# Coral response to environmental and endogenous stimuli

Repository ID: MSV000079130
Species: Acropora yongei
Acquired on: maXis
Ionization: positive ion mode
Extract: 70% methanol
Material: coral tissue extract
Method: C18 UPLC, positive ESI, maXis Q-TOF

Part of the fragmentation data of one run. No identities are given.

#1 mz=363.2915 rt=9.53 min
high (>30%): [123.078, 179.143, 307.230]
mid (5-30%): [121.029, 134.102, 135.118, 161.097, 179.187, 289.257, 345.282]

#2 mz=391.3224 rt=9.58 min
high (>30%): [179.143]
mid (5-30%): [111.079, 123.081, 133.102, 149.023, 151.153, 180.149, 193.161, 335.257, 391.325]

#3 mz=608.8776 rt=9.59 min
high (>30%): [200.952]
mid (5-30%): [158.968, 208.111, 270.978, 320.153, 336.928, 434.878, 469.372, 474.894, 607.312]

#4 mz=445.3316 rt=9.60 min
high (>30%): [413.302, 414.305, 445.328]
mid (5-30%): [90.983, 150.134, 179.143, 185.888, 391.321, 415.308, 443.339]

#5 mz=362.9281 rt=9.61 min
high (>30%): [158.965, 361.242]
mid (5-30%): [122.975, 123.078, 149.024, 154.996, 205.161, 226.953, 316.156, 319.196]

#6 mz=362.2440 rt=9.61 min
high (>30%): [158.961, 362.241]
mid (5-30%): [122.071, 128.062, 129.071, 179.146, 180.145, 211.133, 226.950, 259.179]

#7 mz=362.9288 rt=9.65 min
high (>30%): [122.981, 158.965, 226.949, 361.243]
mid (5-30%): [90.977, 123.081, 159.969, 166.126, 251.048, 319.236]

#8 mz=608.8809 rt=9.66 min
high (>30%): [200.953]
mid (5-30%): [166.912, 185.080, 216.945, 226.944, 320.196, 336.932, 388.854, 415.198, 607.311]

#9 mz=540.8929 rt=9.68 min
high (>30%): [200.953]
mid (5-30%): [201.962, 223.154, 269.867, 271.000, 335.861, 404.330, 490.822, 518.339, 539.343]

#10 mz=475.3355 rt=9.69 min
high (>30%): [475.334]
mid (5-30%): [135.000, 158.964, 195.059, 200.057, 226.957, 343.132, 445.339, 459.360, 473.351]

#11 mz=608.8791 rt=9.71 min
high (>30%): [200.953]
mid (5-30%): [123.941, 237.108, 252.966, 254.868, 266.974, 268.948, 307.221, 337.049, 540.397]

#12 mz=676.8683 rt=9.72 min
high (>30%): [200.952, 226.952, 336.928]
mid (5-30%): [184.074, 289.147, 318.868, 404.917, 463.345, 536.286, 617.485]

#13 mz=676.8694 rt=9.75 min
high (>30%): [200.952, 336.928]
mid (5-30%): [147.007, 158.966, 165.081, 175.955, 226.954, 277.279, 347.235, 674.612]

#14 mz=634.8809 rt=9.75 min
high (>30%): [226.951]
mid (5-30%): [121.834, 158.967, 191.060, 227.962, 231.176, 294.872, 294.940, 362.841, 430.919]

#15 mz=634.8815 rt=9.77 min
high (>30%): [226.952]
mid (5-30%): [158.964, 193.153, 280.895, 288.883, 294.938, 362.855, 461.296, 465.228, 529.304]

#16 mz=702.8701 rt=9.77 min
high (>30%): [226.950]
mid (5-30%): [158.966, 165.090, 169.052, 191.098, 294.937, 362.921, 370.887, 496.408, 645.506]

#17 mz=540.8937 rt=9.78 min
high (>30%): [200.952]
mid (5-30%): [129.990, 132.987, 135.005, 158.968, 201.966, 250.124, 287.133, 372.153, 538.611]

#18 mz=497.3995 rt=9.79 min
high (>30%): [497.395]
mid (5-30%): [158.962, 226.952]
low (<5%): [159.970, 227.960, 320.797, 411.171, 434.407, 454.439, 494.555]

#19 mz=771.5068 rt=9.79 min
high (>30%): [158.959, 184.067, 226.947, 294.938, 362.926, 430.915, 469.278, 494.847, 497.401, 709.500]

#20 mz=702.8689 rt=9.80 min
high (>30%): [226.951, 294.932]
mid (5-30%): [158.960, 226.880, 280.891, 362.926, 369.890, 385.277, 439.169, 543.810]

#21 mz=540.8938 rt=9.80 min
high (>30%): [200.951]
mid (5-30%): [123.038, 135.004, 203.028, 238.909, 268.862, 427.384, 497.392, 504.259, 539.363]

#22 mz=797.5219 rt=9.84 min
high (>30%): [797.512]
mid (5-30%): [158.960, 184.074, 201.961, 226.950, 243.943, 386.850, 413.864, 519.308, 768.972]

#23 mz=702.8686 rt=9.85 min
high (>30%): [158.962, 226.951]
mid (5-30%): [167.011, 200.952, 216.925, 255.154, 294.943, 362.930, 421.907, 482.155]

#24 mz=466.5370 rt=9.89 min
high (>30%): [466.533]
mid (5-30%): [184.885, 260.873, 265.146, 265.960, 379.207, 397.216, 410.227, 412.274, 464.743]

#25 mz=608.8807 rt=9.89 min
high (>30%): [200.953]
mid (5-30%): [135.000, 167.920, 170.969, 208.890, 216.109, 216.923, 226.957, 276.930, 336.928]

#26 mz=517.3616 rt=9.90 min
high (>30%): [158.964, 517.359]
mid (5-30%): [107.963, 128.953, 226.948, 307.109, 361.272, 363.375, 382.291, 515.438]

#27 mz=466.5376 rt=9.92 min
high (>30%): [466.536]
mid (5-30%): [123.950, 138.070, 182.947, 259.195, 267.120, 279.144, 303.150, 329.240, 338.300]

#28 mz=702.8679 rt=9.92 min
high (>30%): [226.953]
mid (5-30%): [280.889, 294.956, 362.925, 363.076, 430.916, 594.860, 631.532, 641.497, 645.500]

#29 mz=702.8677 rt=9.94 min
high (>30%): [226.952]
mid (5-30%): [158.968, 200.953, 294.938, 301.133, 362.932, 410.865, 430.905, 486.363, 574.204]

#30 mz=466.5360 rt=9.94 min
high (>30%): [466.534]
mid (5-30%): [107.972, 129.987, 183.205, 199.117, 232.985, 352.188, 357.146, 441.383, 464.323]

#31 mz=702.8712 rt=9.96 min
high (>30%): [226.952, 294.939, 362.920]
mid (5-30%): [158.967, 313.299, 395.864, 422.884, 445.108, 493.875, 596.739]

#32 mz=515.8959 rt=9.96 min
high (>30%): [226.953]
mid (5-30%): [107.968, 158.962, 177.012, 244.946, 264.925, 294.945, 310.837, 310.901, 378.220]

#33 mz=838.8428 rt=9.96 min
high (>30%): [226.951, 250.124, 294.939, 362.926, 403.281]
mid (5-30%): [90.982, 158.965, 349.194, 430.912, 566.881]

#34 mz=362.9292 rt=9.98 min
high (>30%): [104.970, 107.966, 158.966, 179.139, 180.153, 193.167, 203.170, 232.056, 315.282, 361.240]

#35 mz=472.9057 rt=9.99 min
high (>30%): [129.988, 135.005, 158.965, 255.119, 285.101, 327.152, 371.186, 407.267, 471.253, 471.340]

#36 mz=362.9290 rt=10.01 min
high (>30%): [123.079, 158.962, 179.138, 226.951, 232.054]
mid (5-30%): [90.975, 109.100, 173.136, 180.145, 319.206]

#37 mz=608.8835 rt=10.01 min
high (>30%): [200.953, 336.928]
mid (5-30%): [135.008, 158.961, 265.963, 267.055, 268.945, 310.930, 329.030, 336.848]

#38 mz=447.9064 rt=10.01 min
high (>30%): [107.965, 158.966]
mid (5-30%): [176.972, 184.077, 226.961, 279.154, 335.228, 381.304, 389.311, 445.300]

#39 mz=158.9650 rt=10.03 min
high (>30%): [145.076, 146.085]
mid (5-30%): [98.958, 104.044, 106.068, 107.072, 120.079, 131.059, 147.841, 153.984]

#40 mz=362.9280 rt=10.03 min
high (>30%): [135.118, 158.965, 159.116, 179.134, 191.142, 230.065, 232.068, 240.056, 344.239, 361.246]

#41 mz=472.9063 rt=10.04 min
high (>30%): [200.954]
mid (5-30%): [158.969, 207.216, 239.070, 269.925, 338.168, 356.155, 357.136, 407.243, 438.071]

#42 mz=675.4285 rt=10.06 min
high (>30%): [200.952, 336.929, 675.424]
mid (5-30%): [135.005, 216.924, 226.953, 243.940, 270.979, 282.280, 302.940]

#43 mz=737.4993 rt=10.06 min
high (>30%): [231.101, 349.196]
mid (5-30%): [184.069, 200.948, 226.953, 232.103, 350.201, 357.198, 403.285, 404.288]

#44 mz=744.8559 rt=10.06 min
high (>30%): [200.953, 226.949, 336.927, 404.920, 675.429]
mid (5-30%): [165.147, 201.956, 216.915, 294.933, 420.870]

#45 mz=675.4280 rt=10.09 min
high (>30%): [200.953, 336.926]
mid (5-30%): [143.039, 162.090, 173.139, 216.921, 268.952, 306.915, 404.914, 568.360]

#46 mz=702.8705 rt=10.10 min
high (>30%): [226.950, 362.923]
mid (5-30%): [108.948, 158.965, 270.971, 282.067, 294.933, 294.973, 309.163, 363.925]

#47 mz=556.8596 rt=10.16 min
high (>30%): [158.966, 200.951, 226.952]
mid (5-30%): [90.977, 129.986, 188.075, 216.924, 279.200, 319.216, 556.863]

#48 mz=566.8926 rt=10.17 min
high (>30%): [226.950]
mid (5-30%): [121.101, 158.964, 223.095, 230.916, 243.930, 252.879, 298.912, 299.311, 432.330]

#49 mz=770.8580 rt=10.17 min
high (>30%): [226.951, 362.924, 430.916]
mid (5-30%): [129.983, 158.962, 186.082, 200.953, 294.932, 326.895, 362.835]

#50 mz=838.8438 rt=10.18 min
high (>30%): [226.950, 362.924]
mid (5-30%): [158.960, 265.965, 294.939, 336.925, 430.910, 431.914, 480.838, 498.894]

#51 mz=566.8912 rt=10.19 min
high (>30%): [158.963, 226.949]
mid (5-30%): [252.879, 283.287, 294.936, 311.314, 405.255, 426.212, 497.395, 509.253]

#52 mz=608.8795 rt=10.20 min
high (>30%): [200.952]
mid (5-30%): [153.054, 158.968, 162.010, 167.080, 192.067, 226.954, 306.895, 463.288, 540.861]

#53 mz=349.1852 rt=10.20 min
high (>30%): [349.182]
mid (5-30%): [158.962, 179.139, 213.007, 220.165, 232.074, 235.097, 247.189, 275.243, 292.165]

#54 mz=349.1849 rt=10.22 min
high (>30%): [349.182]
mid (5-30%): [119.084, 137.096, 226.039, 240.268, 256.245, 275.210, 276.185, 291.150, 294.217]

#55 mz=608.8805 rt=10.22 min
high (>30%): [200.951, 226.952]
mid (5-30%): [129.992, 158.958, 218.918, 224.885, 270.979, 336.930, 337.940, 459.224]

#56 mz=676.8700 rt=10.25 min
high (>30%): [200.950, 226.954, 336.927]
mid (5-30%): [220.142, 227.950, 244.965, 268.937, 400.862, 491.415, 608.474]

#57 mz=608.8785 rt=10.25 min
high (>30%): [200.952]
mid (5-30%): [134.998, 158.964, 184.980, 226.952, 311.253, 336.924, 378.934, 485.276, 514.890]

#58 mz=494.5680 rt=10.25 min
high (>30%): [494.567]
mid (5-30%): [107.968, 164.930, 183.066, 184.889, 190.125, 270.327, 281.166, 434.230, 492.267]

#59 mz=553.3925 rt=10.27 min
high (>30%): [313.180, 551.361]
mid (5-30%): [107.970, 123.043, 212.213, 261.143, 319.218, 342.939, 505.357, 551.277]

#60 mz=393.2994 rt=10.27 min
high (>30%): [125.025, 129.991, 180.121, 211.023, 226.956, 233.156, 280.299, 284.295, 391.188, 393.300]
